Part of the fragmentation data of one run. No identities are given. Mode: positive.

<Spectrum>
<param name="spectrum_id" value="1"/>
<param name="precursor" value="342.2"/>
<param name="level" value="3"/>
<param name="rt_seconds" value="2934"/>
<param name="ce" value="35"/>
<mz>183.1 211.1 245.2 324.2</mz>
<rel_int>0.230 1.000 0.014 0.036</rel_int>
</Spectrum>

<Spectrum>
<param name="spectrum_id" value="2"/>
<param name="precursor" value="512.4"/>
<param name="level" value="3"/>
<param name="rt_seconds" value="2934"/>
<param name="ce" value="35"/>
<mz>194.8 268.2 274.0 302.2 313.3 330.3 340.3 358.0 370.3 387.3 399.3 425.3 484.3 494.5</mz>
<rel_int>0.010 0.059 0.016 0.106 0.051 0.032 0.088 0.010 0.075 0.019 0.051 0.104 1.000 0.376</rel_int>
</Spectrum>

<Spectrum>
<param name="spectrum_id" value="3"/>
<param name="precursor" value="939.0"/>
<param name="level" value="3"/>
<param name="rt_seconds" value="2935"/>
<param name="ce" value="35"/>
<mz>563.1 606.9 668.7 728.1 738.6 756.0 812.5 831.5 841.2 843.7 874.4 898.6 925.2 930.2</mz>
<rel_int>0.407 0.501 0.723 0.525 0.593 0.537 0.817 0.678 0.854 0.566 1.000 0.321 0.953 0.760</rel_int>
</Spectrum>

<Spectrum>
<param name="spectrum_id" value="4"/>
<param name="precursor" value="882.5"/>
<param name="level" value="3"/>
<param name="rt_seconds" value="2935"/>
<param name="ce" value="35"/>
<mz>503.7 534.0 559.3 564.5 680.3 711.9 722.0 735.6 755.9 817.9 819.3 848.7 868.6 869.3</mz>
<rel_int>0.464 0.121 0.486 0.501 0.400 0.408 0.156 0.119 1.000 0.455 0.188 0.524 0.341 0.715</rel_int>
</Spectrum>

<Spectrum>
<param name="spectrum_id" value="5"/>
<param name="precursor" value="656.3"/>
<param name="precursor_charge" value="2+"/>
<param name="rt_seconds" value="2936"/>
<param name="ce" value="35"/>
<mz>310.8 375.5 490.3 494.6 597.1 627.4 630.4 638.6 639.4 770.8 787.0 885.3 893.9 938.1</mz>
<rel_int>0.266 0.323 0.197 0.302 0.601 1.000 0.219 0.521 0.267 0.390 0.539 0.261 0.243 0.218</rel_int>
</Spectrum>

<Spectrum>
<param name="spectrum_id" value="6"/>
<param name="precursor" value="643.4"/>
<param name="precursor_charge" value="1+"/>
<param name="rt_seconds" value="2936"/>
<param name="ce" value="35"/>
<mz>183.1 211.0 302.2 342.3 358.3 371.3 399.3 484.3 489.3 494.5 512.3 597.4 607.5 625.5</mz>
<rel_int>0.029 0.126 0.064 1.000 0.018 0.018 0.036 0.105 0.376 0.019 0.722 0.022 0.016 0.281</rel_int>
</Spectrum>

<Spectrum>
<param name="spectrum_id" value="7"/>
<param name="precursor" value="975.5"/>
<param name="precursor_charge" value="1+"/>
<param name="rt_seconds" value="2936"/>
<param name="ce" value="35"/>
<mz>423.6 577.3 615.4 633.4 666.3 713.5 727.8 737.5 804.7 834.7 887.2 900.5 917.6 940.4</mz>
<rel_int>0.130 0.124 0.588 0.217 0.228 0.123 0.129 0.131 0.150 0.178 0.108 0.267 0.229 1.000</rel_int>
</Spectrum>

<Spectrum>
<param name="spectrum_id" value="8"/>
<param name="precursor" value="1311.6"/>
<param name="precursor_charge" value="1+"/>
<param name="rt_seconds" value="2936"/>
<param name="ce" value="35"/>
<mz>496.4 691.2 691.8 742.6 830.9 973.2 1010.9 1040.8 1129.1 1140.9 1150.5 1177.5 1273.5 1293.3</mz>
<rel_int>0.285 0.335 0.200 0.545 0.570 0.794 0.383 0.728 0.196 0.153 0.235 1.000 0.201 0.529</rel_int>
</Spectrum>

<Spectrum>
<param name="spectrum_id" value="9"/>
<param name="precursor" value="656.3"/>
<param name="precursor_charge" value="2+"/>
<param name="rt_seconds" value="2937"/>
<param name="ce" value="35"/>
<mz>436.1 490.1 498.6 509.2 550.6 592.2 597.3 628.3 638.4 639.4 744.5 747.4 761.9 874.6</mz>
<rel_int>0.442 0.554 0.639 0.478 0.578 0.333 0.344 0.432 0.771 1.000 0.603 0.874 0.340 0.399</rel_int>
</Spectrum>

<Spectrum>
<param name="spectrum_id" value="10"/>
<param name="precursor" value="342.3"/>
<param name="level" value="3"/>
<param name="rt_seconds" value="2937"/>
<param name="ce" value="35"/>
<mz>183.1 211.1 245.2 324.1</mz>
<rel_int>0.258 1.000 0.027 0.034</rel_int>
</Spectrum>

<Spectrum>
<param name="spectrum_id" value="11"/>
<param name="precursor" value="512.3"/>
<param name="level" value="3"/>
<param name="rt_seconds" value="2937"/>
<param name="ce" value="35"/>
<mz>183.3 268.2 274.1 302.1 330.2 340.4 370.2 387.3 399.3 415.3 425.3 439.2 484.4 494.2</mz>
<rel_int>0.054 0.062 0.022 0.046 0.018 0.038 0.107 0.022 0.039 0.045 0.079 0.029 1.000 0.333</rel_int>
</Spectrum>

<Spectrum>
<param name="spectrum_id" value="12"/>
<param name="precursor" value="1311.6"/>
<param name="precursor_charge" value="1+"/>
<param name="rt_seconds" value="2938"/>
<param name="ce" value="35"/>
<mz>666.3 720.2 1020.6 1040.6 1078.5 1150.9 1155.6 1180.7 1214.3 1226.4 1281.0 1285.6 1287.5 1300.7</mz>
<rel_int>0.549 0.258 0.155 0.243 0.156 0.247 0.447 0.323 0.366 0.440 0.958 1.000 0.193 0.458</rel_int>
</Spectrum>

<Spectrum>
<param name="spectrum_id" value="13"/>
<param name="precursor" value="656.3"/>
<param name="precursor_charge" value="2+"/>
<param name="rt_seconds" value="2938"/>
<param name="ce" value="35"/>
<mz>343.2 470.0 525.3 557.3 584.8 594.3 610.5 628.2 638.5 738.1 759.9 781.6 1122.6 1300.7</mz>
<rel_int>0.159 0.136 0.194 0.201 0.189 0.239 0.344 1.000 0.291 0.565 0.126 0.144 0.514 0.168</rel_int>
</Spectrum>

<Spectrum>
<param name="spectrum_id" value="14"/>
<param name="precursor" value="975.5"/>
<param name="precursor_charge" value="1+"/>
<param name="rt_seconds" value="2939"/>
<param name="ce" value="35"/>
<mz>439.4 457.3 573.4 597.3 615.4 633.5 727.5 771.7 788.6 813.1 851.6 895.6 918.1 928.3</mz>
<rel_int>0.381 0.530 0.493 0.756 1.000 0.401 0.361 0.459 0.378 0.365 0.554 0.570 0.466 0.662</rel_int>
</Spectrum>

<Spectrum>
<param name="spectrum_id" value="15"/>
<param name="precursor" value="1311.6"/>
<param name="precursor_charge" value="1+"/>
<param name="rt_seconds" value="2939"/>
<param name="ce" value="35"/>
<mz>518.4 923.6 1024.1 1134.2 1151.4 1156.7 1214.8 1217.0 1238.2 1260.1 1287.0 1294.5 1295.1 1299.8</mz>
<rel_int>0.259 0.470 0.740 0.293 0.363 0.294 0.201 0.597 0.415 0.484 0.884 0.500 1.000 0.390</rel_int>
</Spectrum>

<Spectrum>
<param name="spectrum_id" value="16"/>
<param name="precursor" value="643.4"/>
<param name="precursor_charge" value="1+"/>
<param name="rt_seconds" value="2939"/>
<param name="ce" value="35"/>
<mz>183.2 211.1 245.2 302.2 342.3 358.2 371.3 399.2 484.3 489.3 512.3 597.4 607.6 625.4</mz>
<rel_int>0.025 0.177 0.026 0.074 1.000 0.027 0.031 0.046 0.117 0.354 0.862 0.038 0.026 0.382</rel_int>
</Spectrum>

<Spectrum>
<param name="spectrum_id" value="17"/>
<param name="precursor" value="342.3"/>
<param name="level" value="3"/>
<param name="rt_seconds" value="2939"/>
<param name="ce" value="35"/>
<mz>183.1 211.1 245.1 324.2</mz>
<rel_int>0.337 1.000 0.019 0.036</rel_int>
</Spectrum>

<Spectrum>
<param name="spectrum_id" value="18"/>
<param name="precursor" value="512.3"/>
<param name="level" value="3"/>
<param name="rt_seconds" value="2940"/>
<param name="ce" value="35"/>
<mz>183.2 245.0 268.1 274.1 302.1 313.4 330.5 340.2 370.1 399.3 415.3 425.3 484.3 494.4</mz>
<rel_int>0.020 0.016 0.058 0.025 0.094 0.021 0.017 0.052 0.097 0.025 0.033 0.082 1.000 0.170</rel_int>
</Spectrum>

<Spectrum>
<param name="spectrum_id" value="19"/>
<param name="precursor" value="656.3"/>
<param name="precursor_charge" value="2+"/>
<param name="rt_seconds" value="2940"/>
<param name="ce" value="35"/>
<mz>339.3 409.5 429.2 556.9 563.1 569.2 620.8 622.0 635.3 638.2 643.0 720.6 957.2 1311.5</mz>
<rel_int>0.376 0.436 0.534 0.601 0.397 0.561 0.775 0.491 1.000 0.930 0.379 0.549 0.641 0.439</rel_int>
</Spectrum>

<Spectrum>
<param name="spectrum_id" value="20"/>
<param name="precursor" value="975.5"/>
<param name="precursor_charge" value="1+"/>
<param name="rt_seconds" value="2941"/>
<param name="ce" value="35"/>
<mz>462.5 609.7 625.1 795.4 820.1 838.6 846.7 856.6 859.9 860.6 902.1 929.3 953.2 958.8</mz>
<rel_int>0.338 0.254 0.671 0.162 0.582 1.000 0.508 0.073 0.283 0.215 0.709 0.693 0.322 0.564</rel_int>
</Spectrum>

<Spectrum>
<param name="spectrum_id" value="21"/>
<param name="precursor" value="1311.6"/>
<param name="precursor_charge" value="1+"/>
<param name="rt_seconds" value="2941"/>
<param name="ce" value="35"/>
<mz>641.8 679.5 742.6 764.4 787.8 857.9 914.4 987.7 1078.7 1095.5 1203.7 1230.0 1271.7 1272.5</mz>
<rel_int>0.390 0.440 0.450 0.556 0.454 0.383 0.574 0.449 0.406 0.363 1.000 0.420 0.824 0.705</rel_int>
</Spectrum>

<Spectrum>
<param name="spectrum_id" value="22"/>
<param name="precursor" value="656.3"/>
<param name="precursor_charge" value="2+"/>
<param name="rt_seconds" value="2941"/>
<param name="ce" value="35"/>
<mz>480.5 491.1 498.4 543.5 569.6 620.0 631.5 639.2 702.9 720.3 810.0 926.9 931.3 975.1</mz>
<rel_int>0.144 0.189 0.235 0.410 0.141 0.114 0.373 0.182 0.117 1.000 0.205 0.208 0.164 0.393</rel_int>
</Spectrum>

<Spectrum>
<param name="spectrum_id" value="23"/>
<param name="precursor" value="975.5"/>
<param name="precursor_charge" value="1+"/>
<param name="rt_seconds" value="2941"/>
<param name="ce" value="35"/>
<mz>421.3 439.3 457.4 597.5 615.3 633.2 651.2 813.3 938.5 943.3 948.9 954.3 958.2 961.1</mz>
<rel_int>0.161 0.481 0.448 0.211 1.000 0.313 0.136 0.250 0.171 0.148 0.127 0.164 0.329 0.113</rel_int>
</Spectrum>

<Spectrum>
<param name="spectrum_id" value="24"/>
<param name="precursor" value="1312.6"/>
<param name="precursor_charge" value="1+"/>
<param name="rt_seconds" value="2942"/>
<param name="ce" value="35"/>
<mz>811.6 1138.4 1203.0 1231.7 1240.4 1243.3 1249.2 1274.9 1285.1 1286.7 1291.5 1293.7 1295.2 1296.3</mz>
<rel_int>0.255 0.229 0.359 0.240 0.331 0.323 0.426 1.000 0.199 0.206 0.687 0.319 0.543 0.426</rel_int>
</Spectrum>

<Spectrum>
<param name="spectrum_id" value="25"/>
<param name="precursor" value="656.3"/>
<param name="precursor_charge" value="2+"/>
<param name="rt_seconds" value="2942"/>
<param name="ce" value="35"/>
<mz>252.1 344.0 482.4 531.5 543.2 543.9 557.2 599.4 614.0 616.0 628.6 631.3 772.7 933.5</mz>
<rel_int>0.277 0.330 0.321 0.561 0.344 0.562 0.361 1.000 0.298 0.889 0.532 0.415 0.692 0.362</rel_int>
</Spectrum>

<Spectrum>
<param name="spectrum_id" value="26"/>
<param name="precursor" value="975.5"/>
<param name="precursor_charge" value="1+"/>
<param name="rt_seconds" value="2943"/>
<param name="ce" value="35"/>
<mz>457.4 598.7 615.4 616.2 629.4 634.3 708.2 814.4 820.7 913.8 924.0 943.6 949.5 959.5</mz>
<rel_int>0.210 0.224 0.226 0.275 0.187 0.182 0.221 0.416 0.270 0.306 0.206 0.421 1.000 0.333</rel_int>
</Spectrum>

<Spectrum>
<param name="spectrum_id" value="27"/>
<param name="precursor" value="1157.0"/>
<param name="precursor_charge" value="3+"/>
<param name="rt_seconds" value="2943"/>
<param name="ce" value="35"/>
<mz>1113.0 1885.1 1917.4 1935.9 1957.0 1960.1 1963.0 1975.1 1978.8 1985.5 1990.2 1992.9 1993.8 1995.3</mz>
<rel_int>0.092 0.084 0.129 0.520 0.075 0.313 0.069 1.000 0.149 0.173 0.429 0.659 0.081 0.248</rel_int>
</Spectrum>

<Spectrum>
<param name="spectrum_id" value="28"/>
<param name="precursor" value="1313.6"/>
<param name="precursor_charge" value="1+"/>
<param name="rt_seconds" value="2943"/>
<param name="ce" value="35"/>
<mz>637.8 908.8 979.8 1019.3 1124.7 1195.6 1200.3 1257.7 1260.5 1283.3 1287.7 1293.6 1297.9 1300.7</mz>
<rel_int>0.270 0.392 0.262 0.298 0.519 0.268 0.853 0.507 0.708 0.320 0.983 0.580 1.000 0.333</rel_int>
</Spectrum>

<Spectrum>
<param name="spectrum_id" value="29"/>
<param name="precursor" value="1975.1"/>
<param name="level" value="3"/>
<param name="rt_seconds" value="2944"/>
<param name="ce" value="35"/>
<mz>1739.5 1849.5 1868.8 1893.8 1910.4 1921.2 1922.2 1946.0 1958.6 1960.8 1962.5 1963.2 1963.9 1969.5</mz>
<rel_int>0.095 0.291 0.212 0.073 0.070 0.069 0.071 0.127 0.137 0.096 0.306 1.000 0.090 0.068</rel_int>
</Spectrum>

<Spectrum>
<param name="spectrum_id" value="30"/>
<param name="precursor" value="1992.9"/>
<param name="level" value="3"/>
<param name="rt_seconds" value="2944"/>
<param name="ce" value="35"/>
<mz>1888.3 1889.0 1894.7 1896.6 1898.9 1942.9 1945.6 1950.9 1961.0 1965.5 1966.3 1988.1 1989.3 1990.2</mz>
<rel_int>0.574 0.288 0.256 0.252 0.232 0.311 0.278 0.623 0.648 0.244 1.000 0.290 0.443 0.599</rel_int>
</Spectrum>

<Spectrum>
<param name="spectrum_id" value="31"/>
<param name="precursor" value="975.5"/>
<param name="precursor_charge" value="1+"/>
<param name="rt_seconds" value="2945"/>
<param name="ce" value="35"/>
<mz>421.3 439.3 457.3 597.4 615.4 633.1 813.3 826.7 893.7 922.4 934.8 937.0 947.1 959.0</mz>
<rel_int>0.143 0.209 0.481 0.141 1.000 0.393 0.591 0.143 0.108 0.143 0.116 0.109 0.149 0.235</rel_int>
</Spectrum>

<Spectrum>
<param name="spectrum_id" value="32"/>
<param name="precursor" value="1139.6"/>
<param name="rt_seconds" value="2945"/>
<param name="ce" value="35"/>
<mz>840.7 841.7 987.7 1007.8 1014.3 1051.8 1066.7 1084.6 1100.3 1101.7 1106.2 1107.3 1112.5 1118.7</mz>
<rel_int>0.685 0.139 0.149 0.147 1.000 0.261 0.157 0.562 0.116 0.450 0.479 0.116 0.125 0.140</rel_int>
</Spectrum>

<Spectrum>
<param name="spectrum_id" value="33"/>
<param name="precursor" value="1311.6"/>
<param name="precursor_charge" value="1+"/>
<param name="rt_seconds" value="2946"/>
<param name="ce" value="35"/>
<mz>645.2 959.6 1008.4 1021.6 1080.8 1125.5 1152.1 1198.1 1241.4 1281.2 1283.5 1288.3 1290.4 1296.4</mz>
<rel_int>0.254 0.229 0.231 0.305 0.202 0.267 0.229 0.652 0.227 1.000 0.931 0.219 0.339 0.268</rel_int>
</Spectrum>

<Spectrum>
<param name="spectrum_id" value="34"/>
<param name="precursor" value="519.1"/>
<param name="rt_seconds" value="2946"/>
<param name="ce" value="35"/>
<mz>271.1 433.1</mz>
<rel_int>1.000 0.109</rel_int>
</Spectrum>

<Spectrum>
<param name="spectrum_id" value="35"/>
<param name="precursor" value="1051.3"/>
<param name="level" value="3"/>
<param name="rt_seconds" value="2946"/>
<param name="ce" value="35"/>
<mz>333.6 514.4</mz>
<rel_int>0.784 1.000</rel_int>
</Spectrum>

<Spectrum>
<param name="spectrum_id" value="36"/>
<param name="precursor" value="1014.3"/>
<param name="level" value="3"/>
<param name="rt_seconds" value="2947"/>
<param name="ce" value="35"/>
<mz>672.1 750.6 833.1 835.5 847.8 873.0 899.9 934.2 943.0 944.3 964.9 967.4 995.2 999.3</mz>
<rel_int>0.274 0.284 0.601 0.474 0.408 0.251 0.466 0.395 0.724 0.532 0.296 0.744 0.333 1.000</rel_int>
</Spectrum>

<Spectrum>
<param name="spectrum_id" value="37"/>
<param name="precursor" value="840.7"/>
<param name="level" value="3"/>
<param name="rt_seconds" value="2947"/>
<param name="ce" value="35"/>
<mz>279.2 410.4 498.5 515.7 576.8 579.3 604.3 622.4 623.4 691.5 744.7 804.7 805.9 822.6</mz>
<rel_int>0.424 0.266 0.240 0.750 0.928 0.241 0.257 0.645 0.502 0.609 0.364 0.336 1.000 0.473</rel_int>
</Spectrum>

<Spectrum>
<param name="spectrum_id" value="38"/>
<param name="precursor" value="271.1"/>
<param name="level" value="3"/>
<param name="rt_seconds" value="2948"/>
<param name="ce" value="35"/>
<mz>131.1 144.9 149.0 152.9 157.0 169.2 187.0 197.0 215.0 225.2 229.1 243.2 253.1 271.0</mz>
<rel_int>0.020 0.026 0.474 0.310 0.022 0.034 0.079 0.075 1.000 0.109 0.061 0.319 0.223 0.052</rel_int>
</Spectrum>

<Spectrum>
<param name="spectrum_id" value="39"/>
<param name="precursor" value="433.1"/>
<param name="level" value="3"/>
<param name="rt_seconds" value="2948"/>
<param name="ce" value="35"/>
<mz>271.1 271.7</mz>
<rel_int>1.000 0.017</rel_int>
</Spectrum>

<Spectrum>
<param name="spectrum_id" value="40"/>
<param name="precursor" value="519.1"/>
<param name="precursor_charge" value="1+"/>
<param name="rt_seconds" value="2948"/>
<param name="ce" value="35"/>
<mz>271.1 433.0 501.2</mz>
<rel_int>1.000 0.115 0.012</rel_int>
</Spectrum>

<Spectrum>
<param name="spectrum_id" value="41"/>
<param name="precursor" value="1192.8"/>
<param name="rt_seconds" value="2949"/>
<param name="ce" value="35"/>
<mz>547.2 765.8 768.0 885.2 995.6 1021.4 1041.3 1076.3 1077.2 1131.0 1148.9 1157.8 1166.5 1175.7</mz>
<rel_int>0.303 0.260 0.336 0.511 0.520 0.124 0.693 0.206 0.853 0.236 0.189 0.532 1.000 0.412</rel_int>
</Spectrum>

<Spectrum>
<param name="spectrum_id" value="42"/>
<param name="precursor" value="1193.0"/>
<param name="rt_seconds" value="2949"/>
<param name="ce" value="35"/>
<mz>338.8 611.7 615.5 655.2 689.1 771.4 815.3 847.5 988.6 1001.4 1046.5 1060.5 1117.5 1128.4</mz>
<rel_int>0.599 0.663 0.669 0.689 0.892 0.473 0.627 0.904 1.000 0.735 0.835 0.694 0.618 0.736</rel_int>
</Spectrum>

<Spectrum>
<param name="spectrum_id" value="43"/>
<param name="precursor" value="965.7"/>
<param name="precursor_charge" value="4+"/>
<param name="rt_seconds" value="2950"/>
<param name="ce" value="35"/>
<mz>913.0 919.9 920.5 937.3 941.7 950.7 951.4 1153.8 1206.9 1215.6 1216.2 1255.0 1255.7 1986.6</mz>
<rel_int>0.247 0.763 0.321 0.229 0.441 0.295 0.230 0.222 0.237 0.288 1.000 0.453 0.201 0.307</rel_int>
</Spectrum>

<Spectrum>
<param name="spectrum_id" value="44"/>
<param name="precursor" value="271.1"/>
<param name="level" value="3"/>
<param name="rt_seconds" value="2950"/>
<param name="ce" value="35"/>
<mz>145.0 149.0 153.0 159.1 169.0 196.9 203.0 215.1 225.1 227.1 229.0 243.1 253.0 271.2</mz>
<rel_int>0.054 0.377 0.338 0.060 0.021 0.046 0.021 1.000 0.130 0.037 0.031 0.500 0.311 0.107</rel_int>
</Spectrum>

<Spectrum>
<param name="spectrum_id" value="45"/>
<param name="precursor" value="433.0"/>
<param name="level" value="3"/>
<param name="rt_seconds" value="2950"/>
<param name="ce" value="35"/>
<mz>271.1</mz>
<rel_int>1.000</rel_int>
</Spectrum>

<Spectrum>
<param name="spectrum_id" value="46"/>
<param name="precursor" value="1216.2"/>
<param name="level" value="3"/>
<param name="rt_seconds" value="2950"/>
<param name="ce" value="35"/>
<mz>1135.3 1139.7 1141.4 1144.7 1147.7 1153.8 1154.6 1167.8 1173.4 1180.4 1183.4 1195.3 1201.8 1207.0</mz>
<rel_int>0.163 0.169 0.194 0.684 0.185 0.635 1.000 0.285 0.285 0.305 0.181 0.536 0.759 0.170</rel_int>
</Spectrum>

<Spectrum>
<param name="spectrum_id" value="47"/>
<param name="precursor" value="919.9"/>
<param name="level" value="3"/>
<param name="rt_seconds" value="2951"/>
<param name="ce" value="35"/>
<mz>281.9 559.5 590.4 621.1 863.3 881.1 887.8 891.8 894.8 904.6 908.7 911.4</mz>
<rel_int>0.043 0.053 0.055 0.137 0.188 0.024 0.412 0.258 1.000 0.728 0.288 0.349</rel_int>
</Spectrum>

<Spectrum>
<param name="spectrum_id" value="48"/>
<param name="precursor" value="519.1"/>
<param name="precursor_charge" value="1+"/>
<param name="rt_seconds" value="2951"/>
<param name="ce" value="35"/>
<mz>271.1 433.0</mz>
<rel_int>1.000 0.134</rel_int>
</Spectrum>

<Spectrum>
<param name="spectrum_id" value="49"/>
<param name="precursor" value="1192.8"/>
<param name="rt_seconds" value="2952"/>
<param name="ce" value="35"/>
<mz>478.4 580.4 583.5 815.3 911.6 1068.3 1080.7 1103.2 1153.3</mz>
<rel_int>0.303 0.270 1.000 0.072 0.315 0.193 0.109 0.444 0.213</rel_int>
</Spectrum>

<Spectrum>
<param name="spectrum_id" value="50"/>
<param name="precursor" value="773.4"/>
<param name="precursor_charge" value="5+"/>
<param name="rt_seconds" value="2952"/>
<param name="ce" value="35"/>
<mz>753.6 895.0 904.8 923.7 927.3 929.7 937.3 938.2 941.7 1944.1 1968.8 1975.1 1984.4 1999.0</mz>
<rel_int>0.084 0.026 0.038 0.041 0.027 0.184 0.048 0.052 1.000 0.032 0.039 0.077 0.047 0.036</rel_int>
</Spectrum>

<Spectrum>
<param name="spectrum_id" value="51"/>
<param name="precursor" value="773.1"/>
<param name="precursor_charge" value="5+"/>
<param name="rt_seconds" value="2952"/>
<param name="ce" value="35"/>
<mz>753.4 904.9 912.7 923.8 929.7 938.1 941.5 1912.5 1956.8 1964.1 1976.8 1978.2 1985.6 1999.6</mz>
<rel_int>0.105 0.081 0.029 0.084 0.136 0.059 1.000 0.065 0.117 0.038 0.028 0.038 0.053 0.098</rel_int>
</Spectrum>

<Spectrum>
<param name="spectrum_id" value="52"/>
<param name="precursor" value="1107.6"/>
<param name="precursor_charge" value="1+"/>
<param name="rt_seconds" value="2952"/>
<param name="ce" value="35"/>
<mz>316.8 486.2 518.2 834.8 928.7 936.2 1027.8 1037.1 1046.2 1063.4 1073.8 1092.3</mz>
<rel_int>0.101 0.071 0.119 0.110 0.351 0.066 0.292 0.205 0.180 0.290 1.000 0.400</rel_int>
</Spectrum>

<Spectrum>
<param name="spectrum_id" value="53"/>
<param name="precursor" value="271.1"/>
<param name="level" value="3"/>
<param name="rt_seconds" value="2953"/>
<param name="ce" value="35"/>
<mz>144.9 149.0 153.0 159.0 181.1 197.0 200.9 203.0 215.1 225.2 229.0 243.1 253.1 271.0</mz>
<rel_int>0.052 0.269 0.279 0.107 0.024 0.031 0.021 0.046 1.000 0.079 0.059 0.288 0.258 0.074</rel_int>
</Spectrum>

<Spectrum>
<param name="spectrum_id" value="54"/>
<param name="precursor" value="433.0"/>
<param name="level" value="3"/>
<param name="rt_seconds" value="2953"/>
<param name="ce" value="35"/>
<mz>271.1</mz>
<rel_int>1.000</rel_int>
</Spectrum>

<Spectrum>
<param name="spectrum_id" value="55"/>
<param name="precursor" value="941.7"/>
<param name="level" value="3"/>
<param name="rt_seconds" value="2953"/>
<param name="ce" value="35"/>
<mz>870.6 880.4 887.0 888.1 895.1 905.2 912.6 913.4 916.4 917.1 919.4 921.9 926.0 930.4</mz>
<rel_int>0.142 0.151 0.187 0.150 1.000 0.083 0.159 0.069 0.404 0.165 0.126 0.108 0.337 0.332</rel_int>
</Spectrum>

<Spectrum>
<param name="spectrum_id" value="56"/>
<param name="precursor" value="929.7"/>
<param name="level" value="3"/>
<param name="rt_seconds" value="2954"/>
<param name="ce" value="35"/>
<mz>343.6 836.8 875.2 876.8 878.7 882.9 883.5 885.7 898.2 901.1 904.2 907.3 910.3 914.1</mz>
<rel_int>0.032 0.142 0.050 0.025 0.034 1.000 0.486 0.137 0.399 0.362 0.449 0.693 0.197 0.672</rel_int>
</Spectrum>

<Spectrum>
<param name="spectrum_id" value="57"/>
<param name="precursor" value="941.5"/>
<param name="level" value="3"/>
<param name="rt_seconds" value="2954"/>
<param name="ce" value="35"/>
<mz>859.8 873.1 880.5 883.3 887.5 895.1 902.4 904.1 912.2 913.2 916.9 919.3 925.7 927.3</mz>
<rel_int>0.111 0.135 0.148 0.167 0.280 1.000 0.120 0.136 0.120 0.110 0.463 0.199 0.135 0.168</rel_int>
</Spectrum>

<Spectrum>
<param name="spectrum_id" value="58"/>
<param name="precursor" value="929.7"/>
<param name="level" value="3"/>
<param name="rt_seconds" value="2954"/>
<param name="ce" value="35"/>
<mz>342.2 670.0 835.6 865.2 871.9 872.5 875.7 883.2 886.0 904.7 909.8 914.2 918.4 919.3</mz>
<rel_int>0.031 0.019 0.322 0.383 0.241 0.182 0.365 0.452 0.301 0.698 0.326 1.000 0.341 0.124</rel_int>
</Spectrum>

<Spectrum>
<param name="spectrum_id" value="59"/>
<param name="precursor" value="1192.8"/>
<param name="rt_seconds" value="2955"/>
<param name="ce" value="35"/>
<mz>533.4 561.1 711.1 735.1 764.6 969.7 994.6 1025.8 1115.5 1131.9 1155.8 1163.2 1169.6 1178.2</mz>
<rel_int>0.096 0.101 0.158 0.249 0.141 0.331 0.250 0.075 0.260 0.396 0.076 1.000 0.322 0.152</rel_int>
</Spectrum>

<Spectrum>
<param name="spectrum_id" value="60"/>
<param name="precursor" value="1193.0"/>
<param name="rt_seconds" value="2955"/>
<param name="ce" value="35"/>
<mz>486.4 807.6 867.9 870.1 992.2 995.7 1035.3 1071.9 1081.8 1094.4 1130.0 1166.2 1171.6 1174.9</mz>
<rel_int>0.086 0.392 0.164 0.342 0.426 0.444 0.201 0.438 1.000 0.580 0.557 0.321 0.311 0.406</rel_int>
</Spectrum>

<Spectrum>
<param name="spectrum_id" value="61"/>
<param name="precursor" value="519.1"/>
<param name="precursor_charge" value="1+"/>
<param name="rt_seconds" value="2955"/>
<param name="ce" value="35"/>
<mz>271.1 272.1 433.0 434.2 502.2</mz>
<rel_int>1.000 0.555 0.104 0.095 0.012</rel_int>
</Spectrum>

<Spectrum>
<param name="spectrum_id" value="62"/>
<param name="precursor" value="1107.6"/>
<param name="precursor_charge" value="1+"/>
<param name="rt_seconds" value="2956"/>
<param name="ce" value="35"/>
<mz>595.5 606.2 706.8 804.7 862.6 864.6 931.0 960.3 975.4 996.8 1007.5 1052.9 1068.9 1074.7</mz>
<rel_int>0.218 0.072 0.352 0.082 0.116 0.188 0.375 0.099 0.044 0.481 0.166 1.000 0.970 0.577</rel_int>
</Spectrum>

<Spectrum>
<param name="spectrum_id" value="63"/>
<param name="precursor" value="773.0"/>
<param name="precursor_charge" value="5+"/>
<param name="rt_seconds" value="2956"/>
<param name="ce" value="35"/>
<mz>753.8 904.8 924.0 927.2 929.8 934.3 937.4 938.2 941.1 941.8 1904.6 1938.7 1976.6 1992.1</mz>
<rel_int>0.031 0.021 0.049 0.017 0.239 0.019 0.036 0.028 0.035 1.000 0.025 0.025 0.028 0.022</rel_int>
</Spectrum>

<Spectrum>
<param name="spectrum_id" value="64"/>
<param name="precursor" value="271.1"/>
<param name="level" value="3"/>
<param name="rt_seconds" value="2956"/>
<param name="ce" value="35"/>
<mz>145.1 149.0 153.0 159.0 187.0 197.1 215.1 216.1 225.0 243.1 244.1 253.1 254.1 271.1</mz>
<rel_int>0.065 0.310 0.406 0.096 0.059 0.050 1.000 0.108 0.141 0.397 0.058 0.199 0.069 0.081</rel_int>
</Spectrum>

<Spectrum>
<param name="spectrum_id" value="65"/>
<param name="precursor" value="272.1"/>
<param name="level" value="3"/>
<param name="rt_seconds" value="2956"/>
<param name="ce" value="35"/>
<mz>149.0 150.1 153.0 154.0 160.1 188.3 198.0 215.1 216.2 226.1 228.1 243.6 244.2 254.1</mz>
<rel_int>0.098 0.207 0.208 0.142 0.093 0.053 0.067 0.105 1.000 0.154 0.063 0.053 0.193 0.229</rel_int>
</Spectrum>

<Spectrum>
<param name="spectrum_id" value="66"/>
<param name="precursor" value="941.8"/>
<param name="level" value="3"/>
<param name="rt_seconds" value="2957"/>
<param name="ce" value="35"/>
<mz>825.1 869.5 870.2 879.7 880.7 888.2 890.7 895.1 900.2 904.1 911.5 916.9 919.6 926.2</mz>
<rel_int>0.173 0.253 0.239 0.211 0.348 1.000 0.210 0.879 0.147 0.180 0.147 0.569 0.409 0.693</rel_int>
</Spectrum>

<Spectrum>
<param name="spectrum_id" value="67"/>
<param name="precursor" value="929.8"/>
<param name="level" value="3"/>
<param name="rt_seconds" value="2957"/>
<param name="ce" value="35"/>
<mz>807.6 830.2 858.2 863.7 868.7 876.7 879.0 883.2 889.9 900.7 904.3 905.1 914.4 918.6</mz>
<rel_int>0.222 0.181 0.203 0.207 0.177 0.432 0.238 1.000 0.191 0.386 0.909 0.397 0.541 0.174</rel_int>
</Spectrum>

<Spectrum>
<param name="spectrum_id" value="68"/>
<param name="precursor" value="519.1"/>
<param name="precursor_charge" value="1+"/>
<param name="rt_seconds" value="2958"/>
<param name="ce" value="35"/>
<mz>271.1 272.1 433.0 434.1 502.2</mz>
<rel_int>1.000 0.493 0.103 0.078 0.013</rel_int>
</Spectrum>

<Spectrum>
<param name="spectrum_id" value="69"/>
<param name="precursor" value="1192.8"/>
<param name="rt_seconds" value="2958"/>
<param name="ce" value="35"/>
<mz>327.4 631.6 696.0 789.6 826.7 842.9 915.3 1018.2 1044.7 1112.4 1117.9 1131.9 1174.4 1175.9</mz>
<rel_int>0.051 0.294 0.166 1.000 0.051 0.200 0.112 0.369 0.219 0.154 0.072 0.118 0.109 0.530</rel_int>
</Spectrum>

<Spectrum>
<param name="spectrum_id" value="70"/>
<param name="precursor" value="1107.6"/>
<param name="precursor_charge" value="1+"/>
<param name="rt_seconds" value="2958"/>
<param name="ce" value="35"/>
<mz>491.4 503.1 562.1 646.2 709.6 763.5 858.7 936.3 945.4 1033.6 1078.7 1089.3 1090.1 1093.8</mz>
<rel_int>0.716 0.353 0.143 0.198 0.416 0.904 0.528 1.000 0.202 0.352 0.695 0.268 0.260 0.693</rel_int>
</Spectrum>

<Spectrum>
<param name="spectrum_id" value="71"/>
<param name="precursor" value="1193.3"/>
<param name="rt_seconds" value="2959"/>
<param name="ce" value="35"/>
<mz>518.4 765.3 780.5 781.4 876.5 995.7 996.6 1037.5 1065.4 1069.4 1165.3 1174.6 1175.6 1178.0</mz>
<rel_int>0.111 0.149 0.153 0.126 0.209 0.312 0.362 0.449 0.142 0.336 0.683 0.173 0.121 1.000</rel_int>
</Spectrum>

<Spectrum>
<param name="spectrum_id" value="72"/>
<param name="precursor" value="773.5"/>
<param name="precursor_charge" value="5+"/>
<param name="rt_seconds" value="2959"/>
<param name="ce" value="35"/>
<mz>750.1 753.7 904.9 923.8 929.6 934.5 937.3 938.5 941.7 1916.4 1945.2 1964.8 1973.5 1990.5</mz>
<rel_int>0.026 0.055 0.097 0.085 0.169 0.059 0.049 0.023 1.000 0.023 0.072 0.024 0.034 0.041</rel_int>
</Spectrum>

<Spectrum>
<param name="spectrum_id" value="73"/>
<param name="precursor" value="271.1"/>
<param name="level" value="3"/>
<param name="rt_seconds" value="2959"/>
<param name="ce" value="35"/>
<mz>144.9 149.0 153.0 159.0 197.1 203.1 215.0 216.2 225.2 229.2 243.0 253.1 254.1 271.1</mz>
<rel_int>0.088 0.366 0.499 0.061 0.072 0.056 1.000 0.043 0.134 0.049 0.355 0.263 0.045 0.063</rel_int>
</Spectrum>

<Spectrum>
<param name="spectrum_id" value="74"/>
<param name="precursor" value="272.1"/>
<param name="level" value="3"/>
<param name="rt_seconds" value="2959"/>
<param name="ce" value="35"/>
<mz>145.1 145.9 149.0 150.1 153.1 154.1 160.0 174.2 188.2 215.3 216.2 226.2 244.1 254.1</mz>
<rel_int>0.044 0.127 0.228 0.238 0.448 0.219 0.034 0.043 0.054 0.166 1.000 0.035 0.637 0.182</rel_int>
</Spectrum>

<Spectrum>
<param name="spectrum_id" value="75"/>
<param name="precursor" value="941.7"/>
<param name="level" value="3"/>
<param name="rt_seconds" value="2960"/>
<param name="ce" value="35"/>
<mz>843.9 856.1 869.6 887.8 895.2 902.2 904.8 911.8 916.6 917.4 921.7 925.9 926.7 930.6</mz>
<rel_int>0.110 0.107 0.259 0.193 1.000 0.210 0.105 0.143 0.689 0.153 0.119 0.244 0.197 0.163</rel_int>
</Spectrum>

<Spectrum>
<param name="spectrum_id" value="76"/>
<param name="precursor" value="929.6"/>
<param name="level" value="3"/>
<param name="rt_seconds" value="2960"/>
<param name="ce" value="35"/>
<mz>376.3 574.5 851.8 878.5 882.9 883.7 890.3 898.5 900.2 904.5 905.1 911.5 913.6 914.3</mz>
<rel_int>0.094 0.068 0.386 0.189 0.604 0.323 0.109 0.228 0.335 0.291 0.391 0.052 0.261 1.000</rel_int>
</Spectrum>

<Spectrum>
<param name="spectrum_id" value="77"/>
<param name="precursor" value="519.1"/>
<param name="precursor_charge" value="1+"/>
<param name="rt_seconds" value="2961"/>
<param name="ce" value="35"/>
<mz>271.1 272.1 433.1 434.1 501.1</mz>
<rel_int>1.000 0.209 0.113 0.031 0.010</rel_int>
</Spectrum>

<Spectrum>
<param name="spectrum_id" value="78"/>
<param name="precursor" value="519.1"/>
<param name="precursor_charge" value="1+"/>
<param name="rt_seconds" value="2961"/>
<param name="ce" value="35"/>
<mz>271.2 272.1 273.1 294.5 400.4 409.9 433.1 434.1 435.1 477.0 499.8 502.2 503.3 509.4</mz>
<rel_int>0.997 1.000 0.782 0.016 0.024 0.036 0.056 0.142 0.161 0.010 0.021 0.050 0.042 0.026</rel_int>
</Spectrum>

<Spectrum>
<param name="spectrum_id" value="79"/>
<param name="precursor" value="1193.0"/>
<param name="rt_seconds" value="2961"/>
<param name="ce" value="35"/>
<mz>415.3 521.5 585.6 767.3 899.0 932.6 1018.0 1030.8 1073.5 1110.7 1118.3 1154.2 1164.5 1165.6</mz>
<rel_int>0.187 0.533 0.182 0.436 0.737 0.414 0.419 0.201 0.386 1.000 0.471 0.398 0.174 0.381</rel_int>
</Spectrum>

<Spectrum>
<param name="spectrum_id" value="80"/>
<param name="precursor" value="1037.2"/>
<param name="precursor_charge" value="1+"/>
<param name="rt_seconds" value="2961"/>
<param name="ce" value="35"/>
<mz>514.6 592.1 710.8 781.7 809.3 862.6 881.1 882.5 889.9 980.9 1008.9 1009.6 1018.6 1019.9</mz>
<rel_int>0.200 0.211 0.246 0.183 0.098 0.221 0.227 0.454 0.287 0.221 1.000 0.415 0.265 0.413</rel_int>
</Spectrum>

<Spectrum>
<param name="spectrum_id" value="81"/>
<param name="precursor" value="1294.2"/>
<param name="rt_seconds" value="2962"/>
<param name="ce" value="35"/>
<mz>683.7 740.8 832.8 900.6 909.4 952.6 1045.4 1055.3 1082.0 1088.1 1152.6 1244.3 1249.8 1277.7</mz>
<rel_int>0.067 0.073 0.101 0.183 0.341 0.140 1.000 0.440 0.643 0.056 0.208 0.422 0.084 0.050</rel_int>
</Spectrum>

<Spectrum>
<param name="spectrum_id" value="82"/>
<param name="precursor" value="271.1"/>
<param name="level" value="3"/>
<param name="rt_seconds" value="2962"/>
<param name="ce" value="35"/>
<mz>132.9 145.0 149.0 153.0 159.1 187.0 197.0 215.0 216.0 225.0 229.0 243.1 253.0 271.1</mz>
<rel_int>0.042 0.085 0.338 0.345 0.063 0.044 0.064 1.000 0.051 0.138 0.044 0.461 0.281 0.150</rel_int>
</Spectrum>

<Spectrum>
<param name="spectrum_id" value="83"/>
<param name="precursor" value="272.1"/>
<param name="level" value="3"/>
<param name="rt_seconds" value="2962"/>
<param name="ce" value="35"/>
<mz>118.9 146.0 149.0 150.0 153.0 154.0 159.0 159.9 215.1 216.1 226.0 243.4 244.1 254.1</mz>
<rel_int>0.051 0.036 0.190 0.194 0.216 0.282 0.029 0.061 0.082 1.000 0.114 0.036 0.384 0.117</rel_int>
</Spectrum>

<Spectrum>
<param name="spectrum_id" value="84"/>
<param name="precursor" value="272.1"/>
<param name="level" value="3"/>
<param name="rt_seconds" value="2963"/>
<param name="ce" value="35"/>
<mz>149.1 150.0 151.0 153.0 155.1 160.2 188.2 215.0 216.1 217.2 244.2 245.1 254.1 255.2</mz>
<rel_int>0.141 0.252 0.096 0.223 0.060 0.090 0.109 0.124 1.000 0.185 0.672 0.112 0.258 0.099</rel_int>
</Spectrum>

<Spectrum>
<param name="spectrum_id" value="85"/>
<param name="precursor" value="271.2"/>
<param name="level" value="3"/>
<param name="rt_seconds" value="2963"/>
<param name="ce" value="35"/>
<mz>121.1 149.0 150.0 153.0 154.0 159.1 198.2 215.0 216.1 225.2 243.1 244.1 253.5 254.3</mz>
<rel_int>0.095 0.498 0.110 0.671 0.210 0.182 0.078 1.000 0.681 0.119 0.310 0.098 0.318 0.173</rel_int>
</Spectrum>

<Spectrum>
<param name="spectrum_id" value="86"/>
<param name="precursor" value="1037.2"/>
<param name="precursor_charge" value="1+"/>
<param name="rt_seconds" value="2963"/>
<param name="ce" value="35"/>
<mz>340.1 574.3 627.4 650.5 676.3 701.7 772.4 907.4 923.8 976.5 1008.7 1018.5 1019.4 1022.2</mz>
<rel_int>0.205 0.244 0.237 0.110 0.258 0.092 0.152 0.088 0.118 0.147 1.000 0.162 0.199 0.284</rel_int>
</Spectrum>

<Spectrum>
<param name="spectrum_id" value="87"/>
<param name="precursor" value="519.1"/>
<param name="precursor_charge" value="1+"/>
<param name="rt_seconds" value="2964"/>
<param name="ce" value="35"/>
<mz>271.1 272.1 273.1 363.2 433.0 434.4 435.1 477.2 503.2 508.9</mz>
<rel_int>0.950 0.802 1.000 0.012 0.035 0.075 0.210 0.020 0.041 0.074</rel_int>
</Spectrum>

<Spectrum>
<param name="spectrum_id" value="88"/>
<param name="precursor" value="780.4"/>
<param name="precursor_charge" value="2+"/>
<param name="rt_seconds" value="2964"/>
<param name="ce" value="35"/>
<mz>292.2 607.4 635.0 669.6 678.4 743.4 762.5 799.4 817.5 953.5 1027.6 1140.7 1250.8 1268.8</mz>
<rel_int>0.129 0.137 0.186 0.197 0.653 0.978 0.288 0.288 1.000 0.151 0.216 0.437 0.182 0.397</rel_int>
</Spectrum>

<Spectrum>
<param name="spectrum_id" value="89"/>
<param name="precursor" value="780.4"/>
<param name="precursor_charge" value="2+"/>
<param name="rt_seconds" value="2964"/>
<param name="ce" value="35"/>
<mz>634.9 635.5 669.6 678.6 743.4 744.4 762.8 799.4 817.4 818.4 1027.5 1140.7 1141.7 1268.7</mz>
<rel_int>0.189 0.160 0.218 0.565 0.944 0.302 0.399 0.324 1.000 0.324 0.164 0.340 0.191 0.324</rel_int>
</Spectrum>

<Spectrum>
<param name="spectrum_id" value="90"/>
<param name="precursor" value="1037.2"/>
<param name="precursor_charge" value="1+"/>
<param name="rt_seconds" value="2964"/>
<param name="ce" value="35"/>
<mz>316.2 354.3 539.6 678.3 804.4 809.7 815.9 867.0 903.1 906.7 924.7 1015.9 1022.3 1023.6</mz>
<rel_int>0.334 0.169 0.376 0.168 0.312 0.239 0.314 1.000 0.177 0.232 0.278 0.182 0.566 0.647</rel_int>
</Spectrum>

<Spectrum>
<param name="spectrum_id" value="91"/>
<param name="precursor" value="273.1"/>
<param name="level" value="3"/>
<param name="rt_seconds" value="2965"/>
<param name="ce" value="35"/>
<mz>150.0 151.0 153.0 154.2 155.0 205.1 215.2 216.0 217.1 227.1 245.2 253.1 255.1 273.2</mz>
<rel_int>0.322 0.333 0.264 0.776 0.313 0.209 0.959 0.656 1.000 0.275 0.464 0.207 0.900 0.349</rel_int>
</Spectrum>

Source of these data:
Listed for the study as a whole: food metagenome, blank sample
Instrument: LTQ-FT (Thermo Fisher Scientific)
Run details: food: Pork hum; organism: food metagenome
Dataset: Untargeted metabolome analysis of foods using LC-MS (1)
